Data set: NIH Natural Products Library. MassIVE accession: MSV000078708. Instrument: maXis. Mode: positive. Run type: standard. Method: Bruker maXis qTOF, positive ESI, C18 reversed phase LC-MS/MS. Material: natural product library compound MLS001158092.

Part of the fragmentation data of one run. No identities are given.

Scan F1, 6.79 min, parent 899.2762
        mz      int %
=====================
   194.119         24
   205.005         25
   276.121         40
   385.180         64
   388.247        100
   389.252         34
   537.389         64
   538.392         27
   539.386         27
   674.466         32

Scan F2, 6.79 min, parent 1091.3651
        mz      int %
=====================
   240.958         42
   243.963         26
   369.879         24
   409.146         28
   437.130         24
   445.790         25
   537.402         25
   577.334        100
   578.349         31
   579.338         70

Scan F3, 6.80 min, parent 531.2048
        mz      int %
=====================
   105.021         27
   110.973         22
   115.021         24
   143.016        100
   158.970         21
   216.983         22
   268.193         21
   376.816         29
   380.674         21
   519.299         23

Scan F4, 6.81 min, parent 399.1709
        mz      int %
=====================
   193.781        100
   205.021         63
   225.159         78
   283.268         93
   292.283         96
   311.297         59
   312.288         91
   335.866         59
   397.289         61
   397.475         91

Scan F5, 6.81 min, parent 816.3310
        mz      int %
=====================
   186.074         16
   305.241         16
   373.170         15
   393.829         17
   451.751         15
   504.520         16
   537.398        100
   538.394         57
   539.388         17
   557.762         17

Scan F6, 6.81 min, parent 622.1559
        mz      int %
=====================
   107.972         79
   222.964         60
   224.937        100
   240.958         65
   242.958         66
   389.218         64
   409.163         61
   410.133         57
   612.619         62
   620.447         82

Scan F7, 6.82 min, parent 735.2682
        mz      int %
=====================
   135.000         74
   156.954         90
   163.074         62
   202.861        100
   217.086         69
   225.073         79
   241.195         76
   473.232         69
   535.308         66
   537.390         67

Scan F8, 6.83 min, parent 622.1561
        mz      int %
=====================
   224.869         50
   240.960         54
   242.957         97
   261.128         48
   348.282         50
   537.399         93
   538.398        100
   578.340         58
   579.326         52
   579.406         59

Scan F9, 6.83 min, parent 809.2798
        mz      int %
=====================
   136.020         98
   158.962         78
   291.166         81
   401.948         81
   512.779         89
   527.042        100
   537.391        100
   590.375         89
   658.935         81
   690.683         78

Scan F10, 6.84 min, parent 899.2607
        mz      int %
=====================
   183.943         41
   382.073         40
   384.192         30
   385.177         71
   486.389         30
   537.393        100
   537.484         30
   538.392         55
   544.975         40
   666.307         40

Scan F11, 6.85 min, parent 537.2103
        mz      int %
=====================
   234.994         37
   314.765         46
   316.257         38
   325.135         43
   354.787         43
   369.211        100
   370.210         43
   371.166         44
   466.055         44
   532.940         38

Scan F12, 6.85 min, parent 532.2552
        mz      int %
=====================
   104.997         66
   109.098         71
   110.134         75
   143.016        100
   163.031         52
   184.878         59
   292.896         62
   380.216         49
   385.173         97
   448.214         51

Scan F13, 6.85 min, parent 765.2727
        mz      int %
=====================
   251.178         40
   264.873         47
   279.087         40
   288.938         39
   298.904         45
   397.968         43
   537.384        100
   537.422         39
   538.415         49
   539.390         57

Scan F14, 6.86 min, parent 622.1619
        mz      int %
=====================
   240.958         45
   241.975         41
   242.960         59
   321.864         42
   343.220         42
   411.142         47
   411.190         43
   412.151         61
   537.383        100
   620.470         47

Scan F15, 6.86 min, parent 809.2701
        mz      int %
=====================
   149.028         80
   158.966         82
   213.055         90
   219.055         73
   295.176         78
   308.078        100
   418.381         94
   537.360         80
   543.323         78
   798.728         78

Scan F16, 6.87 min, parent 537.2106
        mz      int %
=====================
   167.166         70
   216.983         97
   221.140         70
   248.721         80
   345.728         75
   351.182         77
   369.207         80
   371.203        100
   412.200         72
   487.321         70

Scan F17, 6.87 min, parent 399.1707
        mz      int %
=====================
   145.144         61
   156.984         58
   161.857         65
   228.969         17
   262.781         22
   265.271         61
   283.256        100
   328.774         42
   350.787         23
   384.896         58

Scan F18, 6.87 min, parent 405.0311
        mz      int %
=====================
   188.078          9
   213.054         39
   214.058         14
   278.082         11
   295.059         13
   331.095         47
   333.072         24
   334.081         19
   349.106        100
   350.106         29

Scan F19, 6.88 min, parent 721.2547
        mz      int %
=====================
   226.951         74
   273.138         70
   355.267         94
   372.057         72
   398.926         78
   564.136         70
   582.497         86
   602.412         82
   602.944        100
   662.605         74

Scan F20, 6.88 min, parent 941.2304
        mz      int %
=====================
   220.942          5
   259.139          5
   344.885          5
   386.170          5
   419.967          6
   426.148          6
   537.394        100
   538.399         43
   539.396         19
   540.404          6

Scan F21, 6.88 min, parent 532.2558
        mz      int %
=====================
   115.024         53
   116.022         45
   130.100         51
   143.018        100
   158.958         51
   163.156         41
   175.049         44
   212.084         42
   461.226         44
   483.917         57

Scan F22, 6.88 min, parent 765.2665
        mz      int %
=====================
   180.986         47
   274.046         46
   353.095         44
   389.254         64
   423.813         54
   537.385        100
   538.394         68
   539.420         52
   678.494         63
   709.373         48

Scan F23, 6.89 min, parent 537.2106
        mz      int %
=====================
   190.100         56
   216.983         59
   217.961         63
   297.736         60
   304.081         66
   323.072         62
   369.208        100
   402.456         60
   403.175         60
   450.205         67

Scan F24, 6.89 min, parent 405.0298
        mz      int %
=====================
   159.045         17
   187.075         12
   213.054         33
   295.058         21
   296.067         12
   331.094         38
   333.074         18
   334.084         14
   349.106        100
   350.108         33

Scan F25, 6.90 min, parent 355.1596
        mz      int %
=====================
    98.087         89
   119.075        100
   129.986         59
   137.097         57
   206.123         66
   218.876         80
   257.229         55
   258.863         64
   323.999         25
   334.330         46

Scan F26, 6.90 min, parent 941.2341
        mz      int %
=====================
   187.083          9
   255.945          9
   411.101          9
   427.252         13
   430.275          9
   459.774          9
   537.394        100
   538.399         59
   539.393         38
   540.401         10

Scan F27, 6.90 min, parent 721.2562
        mz      int %
=====================
   226.943        100
   323.967         69
   368.904         67
   425.191         82
   537.379         86
   537.421         73
   542.489         82
   565.314         80
   615.436         73
   688.427         86

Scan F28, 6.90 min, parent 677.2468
        mz      int %
=====================
   134.827         47
   324.064         52
   331.117         45
   515.484         47
   523.727         46
   537.391         56
   538.396        100
   539.394         83
   540.405         62
   622.914         50

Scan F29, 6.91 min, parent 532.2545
        mz      int %
=====================
    97.115         37
   115.025         42
   126.948         39
   143.016        100
   144.020         40
   145.010         37
   175.054         45
   353.113         43
   375.026         38
   387.066         37

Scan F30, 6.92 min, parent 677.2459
        mz      int %
=====================
   239.239         45
   273.862         37
   324.719         38
   474.263         37
   503.315         37
   537.391        100
   542.813         44
   555.598         40
   573.100         39
   647.623         42

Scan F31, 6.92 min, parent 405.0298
        mz      int %
=====================
   161.943         24
   213.056         24
   231.214         23
   302.764         23
   331.092         48
   332.115         28
   333.079         25
   349.107        100
   350.106         30
   351.124         39

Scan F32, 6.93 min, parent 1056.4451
        mz      int %
=====================
   537.393        100
   538.396         88
   539.396         36
   540.395          9
   541.397          3

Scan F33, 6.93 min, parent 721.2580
        mz      int %
=====================
   158.958         84
   184.889         80
   204.111         74
   240.960         88
   243.938         74
   252.852         82
   276.966        100
   402.819         80
   633.474         78
   671.007         92

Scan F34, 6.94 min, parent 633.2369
        mz      int %
=====================
   435.787         82
   450.796         82
   489.071         82
   538.420         84
   563.370         80
   577.334         90
   580.255         82
   592.768         94
   598.933        100
   611.413         86

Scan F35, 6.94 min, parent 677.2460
        mz      int %
=====================
   128.953         84
   186.892         83
   223.002         76
   386.193         90
   391.251         76
   538.393         84
   538.436        100
   540.408         98
   565.200         78
   643.421         81

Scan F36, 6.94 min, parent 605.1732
        mz      int %
=====================
   162.945         36
   190.943         27
   291.749         23
   322.174         23
   377.323         23
   410.089         30
   537.398        100
   538.396         80
   539.391         26
   541.761         23

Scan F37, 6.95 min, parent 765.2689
        mz      int %
=====================
   294.212         36
   369.210         42
   476.563         55
   531.540         40
   537.397        100
   538.386         36
   538.427         40
   558.632         35
   632.392         34
   648.449         35

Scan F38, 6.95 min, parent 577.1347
        mz      int %
=====================
   111.028         51
   157.031         44
   184.889         38
   222.949         45
   240.961         73
   345.814         41
   409.159         48
   574.741         48
   575.289         56
   575.413        100

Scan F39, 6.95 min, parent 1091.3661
        mz      int %
=====================
   240.955         35
   242.958         30
   407.948         22
   409.137         94
   411.146         70
   577.235         26
   577.331        100
   578.342         80
   579.332         83
   581.331         25

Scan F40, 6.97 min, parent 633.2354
        mz      int %
=====================
   158.963         53
   184.895         51
   226.948        100
   234.903         53
   252.976         49
   338.085         53
   490.887         51
   519.999         60
   538.649         63
   580.199         62

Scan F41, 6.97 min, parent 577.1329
        mz      int %
=====================
    98.990         40
   160.959         39
   240.957        100
   242.951         43
   253.027         43
   269.156         45
   346.777         40
   410.150         46
   513.363         41
   575.399         57

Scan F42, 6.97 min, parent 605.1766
        mz      int %
=====================
   129.986         23
   180.946         27
   282.272         24
   493.381         22
   537.393        100
   537.447         25
   538.398         91
   539.388         26
   589.145         32
   603.463         32

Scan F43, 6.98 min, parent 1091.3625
        mz      int %
=====================
   240.961         32
   242.953         19
   409.152         30
   411.146         18
   477.838         14
   549.965         14
   577.331        100
   578.330         32
   579.332         66
   581.330         14

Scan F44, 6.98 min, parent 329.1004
        mz      int %
=====================
   121.968         53
   134.940        100
   156.989         48
   162.934         47
   171.012         64
   182.945         62
   191.001         46
   220.978         46
   240.105         47
   245.021         52

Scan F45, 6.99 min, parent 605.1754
        mz      int %
=====================
   127.154         19
   198.946         15
   291.926         15
   402.148         20
   429.136         14
   537.396        100
   538.399         40
   543.370         19
   602.465         17
   603.408         23

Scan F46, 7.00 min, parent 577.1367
        mz      int %
=====================
   124.080         53
   143.018         54
   168.944         47
   186.950         44
   196.941         43
   240.958         65
   242.961        100
   254.272         43
   277.156         43
   536.355         48

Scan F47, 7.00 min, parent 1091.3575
        mz      int %
=====================
   241.953         11
   266.859         10
   409.144         42
   411.152         10
   577.334        100
   578.334         30
   579.331         42
   580.349         26
   581.342         15
   852.291         13

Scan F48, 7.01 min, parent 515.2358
        mz      int %
=====================
   105.002         11
   115.021         32
   117.019         12
   133.029         20
   135.079          7
   143.016        100
   144.019         15
   145.018          8
   161.025         11
   215.088          7

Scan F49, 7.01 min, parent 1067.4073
        mz      int %
=====================
   328.319         15
   421.194         17
   537.384         22
   538.024         14
   551.410         32
   551.444         14
   552.393         19
   553.370        100
   554.370         24
   555.366         47

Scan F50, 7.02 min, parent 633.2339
        mz      int %
=====================
   102.060         80
   145.094        100
   212.904         73
   240.944         80
   253.143         73
   269.270         84
   347.143         75
   379.196         76
   530.072         84
   538.393         76

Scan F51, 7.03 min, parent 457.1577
        mz      int %
=====================
   134.940         62
   172.052        100
   229.278         54
   256.043         69
   307.156         54
   358.926         48
   370.357         92
   397.166         44
   455.277         73
   455.337         65

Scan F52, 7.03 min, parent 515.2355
        mz      int %
=====================
   104.998         24
   106.007          8
   115.022         38
   133.032         21
   143.017        100
   144.016         17
   145.012          8
   161.027         12
   262.055          5
   305.234          6

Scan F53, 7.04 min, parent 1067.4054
        mz      int %
=====================
   219.140         14
   363.897         13
   537.392         20
   551.422         18
   552.408         13
   553.364        100
   554.366         30
   555.361         38
   555.995         15
   556.273         17

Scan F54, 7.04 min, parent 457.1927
        mz      int %
=====================
   120.987         80
   133.081         86
   184.886         84
   186.946        100
   200.825         73
   216.268         84
   253.872         66
   360.095         64
   440.167         66
   452.949         82

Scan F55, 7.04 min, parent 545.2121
        mz      int %
=====================
   202.960         84
   214.939         90
   218.986        100
   230.993         84
   296.222         80
   341.183         82
   409.145         88
   480.699         98
   511.120         84
   542.288         96

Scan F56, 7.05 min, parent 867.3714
        mz      int %
=====================
   256.976         12
   351.233         11
   352.230         14
   525.759         15
   537.179         11
   537.390        100
   538.399         30
   539.401         23
   665.568         11
   831.867         11

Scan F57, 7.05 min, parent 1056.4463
        mz      int %
=====================
   537.393        100
   538.396         95
   539.396         36
   540.393          8
   541.399          3

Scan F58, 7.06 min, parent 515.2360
        mz      int %
=====================
    98.890          4
   105.001         11
   115.021         45
   116.025          8
   119.014          6
   133.034         17
   134.034          8
   143.016        100
   144.019          9
   513.618          4

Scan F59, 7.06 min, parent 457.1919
        mz      int %
=====================
   191.067         80
   224.941         65
   230.177        100
   283.174         70
   335.221         89
   374.871         65
   385.911         87
   394.920         78
   417.205         76
   455.333         59

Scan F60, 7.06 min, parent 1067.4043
        mz      int %
=====================
   350.063         11
   485.893          9
   537.400         29
   551.406         15
   553.365        100
   554.366         33
   555.283         29
   555.351         26
   556.271         15
   683.457          9

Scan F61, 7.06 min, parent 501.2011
        mz      int %
=====================
   174.125         30
   184.894        100
   191.091         52
   193.044         37
   223.070         57
   259.959         44
   386.724         41
   419.309         13
   439.024         48
   499.370         37

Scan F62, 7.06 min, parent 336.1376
        mz      int %
=====================
   150.091         10
   152.103          8
   154.082          7
   167.145          6
   195.087         20
   196.091          6
   209.105          7
   224.128        100
   225.130         25
   226.132          8

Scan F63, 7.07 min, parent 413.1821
        mz      int %
=====================
   110.075         75
   184.922         63
   196.882         73
   204.967         58
   217.103         69
   313.206        100
   331.217         67
   368.288         50
   373.158         87
   373.185         92

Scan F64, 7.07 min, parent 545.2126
        mz      int %
=====================
   146.977        100
   162.942         98
   184.884         86
   233.030         92
   246.928         92
   252.877         96
   273.025         86
   275.065         86
   331.127         88
   531.107         84

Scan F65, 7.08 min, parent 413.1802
        mz      int %
=====================
   116.945         72
   132.998         72
   217.106         82
   246.016         70
   253.932         62
   283.262         44
   288.241        100
   291.022         62
   377.303         70
   378.282         62

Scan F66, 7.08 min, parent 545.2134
        mz      int %
=====================
   179.844         84
   185.119         72
   185.157         79
   221.001         74
   222.987         83
   236.960         74
   329.105         79
   423.157         72
   509.243         86
   542.841        100

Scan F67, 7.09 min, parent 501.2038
        mz      int %
=====================
   105.066         75
   155.035         65
   158.955         84
   196.949         55
   205.047         55
   252.877         73
   330.164        100
   350.831         67
   428.257         65
   464.196         75

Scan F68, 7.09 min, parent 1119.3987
        mz      int %
=====================
   197.978         10
   226.964         11
   270.980          9
   281.720         12
   284.845          9
   461.422         10
   535.143          9
   537.055         10
   537.393        100
   538.393         26

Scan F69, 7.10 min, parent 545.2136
        mz      int %
=====================
   135.967         45
   181.096         49
   202.969         62
   231.002         38
   236.991         38
   238.965         38
   240.948         39
   329.104        100
   333.144         42
   518.928         44

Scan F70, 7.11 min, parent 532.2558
        mz      int %
=====================
   115.024         36
   119.088         76
   143.016        100
   173.095         33
   190.100         41
   192.188         50
   217.984         42
   271.131         33
   415.240         36
   467.836         35

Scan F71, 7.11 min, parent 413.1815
        mz      int %
=====================
   114.922        100
   114.939         44
   162.937         68
   176.987         40
   178.066         73
   211.084         42
   228.102         23
   234.970         58
   304.307         48

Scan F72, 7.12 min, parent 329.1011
        mz      int %
=====================
   134.941         53
   164.936         59
   165.018         52
   178.928         72
   180.947        100
   216.989         48
   219.002         98
   220.971         80
   223.000         54
   275.957         49

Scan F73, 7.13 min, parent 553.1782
        mz      int %
=====================
   121.105         49
   126.088         60
   352.840         55
   375.107         46
   419.192         48
   420.189         47
   520.271         54
   550.609        100
   550.921         45
   551.318         72

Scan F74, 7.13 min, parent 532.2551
        mz      int %
=====================
   119.083         88
   143.017        100
   144.025         57
   164.922         42
   217.001         51
   226.943         61
   235.065         48
   237.184         43
   387.168         41
   488.798         47

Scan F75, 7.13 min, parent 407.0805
        mz      int %
=====================
   105.033         32
   106.044         13
   133.028         44
   134.031         11
   146.975         11
   154.978         11
   163.040        100
   164.043         12
   181.049         36
   216.149         14

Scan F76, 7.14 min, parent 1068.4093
        mz      int %
=====================
   420.183          7
   537.396         18
   551.422          6
   553.257        100
   553.363         26
   554.257         58
   554.370         10
   555.265          9
   555.373          9
   556.357          7

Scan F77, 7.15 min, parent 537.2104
        mz      int %
=====================
   217.989         55
   295.275         44
   301.304         48
   313.221         52
   361.790         43
   366.694         57
   369.206        100
   414.843         44
   483.155         53
   535.350         47

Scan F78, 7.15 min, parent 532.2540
        mz      int %
=====================
   112.970         42
   119.084         30
   143.018        100
   144.019         50
   157.089         29
   161.029         37
   173.092         43
   223.083         30
   263.168         34
   287.147         36

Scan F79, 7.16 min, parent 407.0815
        mz      int %
=====================
   133.031         53
   160.966         36
   163.038        100
   164.042         91
   164.932         40
   165.052         41
   283.088         35
   321.203         30
   332.117         36
   373.228         45

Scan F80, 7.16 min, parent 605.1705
        mz      int %
=====================
   158.965         16
   160.939         17
   274.264         18
   385.169         17
   499.678         19
   537.395        100
   538.388         79
   539.402         43
   603.197         20
   603.411         84

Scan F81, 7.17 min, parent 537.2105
        mz      int %
=====================
   173.074         22
   302.199         23
   327.663         23
   369.206        100
   370.201         30
   412.770         24
   450.724         23
   518.443         23
   518.715         24
   529.477         23

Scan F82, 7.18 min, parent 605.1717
        mz      int %
=====================
   171.170         14
   200.947         15
   234.107         17
   370.090         15
   380.236         15
   537.394        100
   538.397         29
   539.402         23
   540.398         23
   603.416         24

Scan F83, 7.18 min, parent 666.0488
        mz      int %
=====================
   123.020         21
   153.010         23
   211.759         21
   212.090         21
   238.091        100
   252.745         21
   311.291         25
   352.346         21
   385.172         22
   664.419         30

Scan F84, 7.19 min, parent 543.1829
        mz      int %
=====================
   162.937         39
   164.950         39
   180.951         54
   200.862         34
   217.993         38
   218.989         47
   251.036         39
   487.206         43
   540.312         37
   540.401        100

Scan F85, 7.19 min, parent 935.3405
        mz      int %
=====================
   153.051         12
   227.125         13
   269.855         10
   281.900          9
   310.837         12
   415.475          9
   421.254        100
   422.256         27
   423.266         12
   538.381         12

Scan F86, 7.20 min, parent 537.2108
        mz      int %
=====================
   143.031         34
   177.050         29
   220.785         29
   244.125         37
   252.998         30
   270.830         32
   369.206        100
   370.213         31
   405.167         28
   482.941         28

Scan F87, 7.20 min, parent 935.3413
        mz      int %
=====================
   109.069         13
   153.052         32
   171.062         29
   267.884         13
   384.197         12
   421.251        100
   422.212         14
   422.259         31
   423.265         14
   537.398         26

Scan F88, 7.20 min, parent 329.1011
        mz      int %
=====================
   130.948         39
   130.999         79
   138.989         50
   143.008         61
   162.940         63
   164.925        100
   218.979         42
   219.114         38
   234.955         48
   327.191         45

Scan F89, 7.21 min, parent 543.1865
        mz      int %
=====================
   156.145         31
   164.929         34
   165.933         30
   234.961         33
   237.963         29
   273.039         43
   331.109         44
   342.969         37
   540.398        100
   541.396         43

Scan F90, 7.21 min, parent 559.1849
        mz      int %
=====================
   133.083         93
   133.992         88
   147.117         86
   329.247        100
   333.151         91
   371.143         93
   383.725         86
   441.711         91
   449.816         79
   545.771         86

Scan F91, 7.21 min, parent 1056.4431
        mz      int %
=====================
   537.394        100
   538.397         89
   539.396         39
   540.397         12

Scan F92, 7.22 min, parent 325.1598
        mz      int %
=====================
   116.928         57
   118.933         44
   134.940         86
   144.938         42
   153.024         34
   160.931         36
   162.939        100
   180.959         41
   216.979         62
   217.990         37

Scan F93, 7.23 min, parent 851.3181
        mz      int %
=====================
   333.162          8
   525.239          7
   537.392        100
   538.055          8
   538.396         41
   539.395          9
   540.376          7
   787.897          7
   790.749          7
   808.003          9

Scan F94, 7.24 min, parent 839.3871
        mz      int %
=====================
   184.885         28
   226.950         44
   227.096         34
   231.181         34
   309.887         28
   310.946         27
   537.394        100
   538.402         34
   539.396         35
   837.545         63

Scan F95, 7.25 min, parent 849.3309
        mz      int %
=====================
    98.098          6
   143.015          6
   337.102          9
   533.294          6
   537.392        100
   537.458          7
   538.391         41
   539.403          6
   779.528          8
   780.557          8

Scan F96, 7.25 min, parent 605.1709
        mz      int %
=====================
   139.099         18
   282.271         19
   290.099         20
   331.142         17
   492.262         20
   537.386        100
   538.402         42
   539.406         29
   603.393         18
   603.404         25

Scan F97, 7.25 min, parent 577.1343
        mz      int %
=====================
   186.948         64
   240.960        100
   409.138         70
   409.171         51
   411.161         48
   446.340         44
   474.302         63
   481.359         50
   575.320         45
   575.419         78

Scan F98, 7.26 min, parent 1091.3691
        mz      int %
=====================
   240.960         41
   242.955         27
   329.387         20
   409.144         35
   410.166         17
   412.140         25
   577.331        100
   578.337         52
   579.331         75
   581.347         19

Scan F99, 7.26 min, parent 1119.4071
        mz      int %
=====================
   158.955         12
   273.891         11
   337.832         12
   358.741         13
   486.253         11
   534.218         12
   537.394        100
   538.390         31
   603.407         19
   608.424         11

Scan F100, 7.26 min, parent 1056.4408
        mz      int %
=====================
   537.393        100
   538.397         72
   539.396         31
   540.393          7
   541.398          2
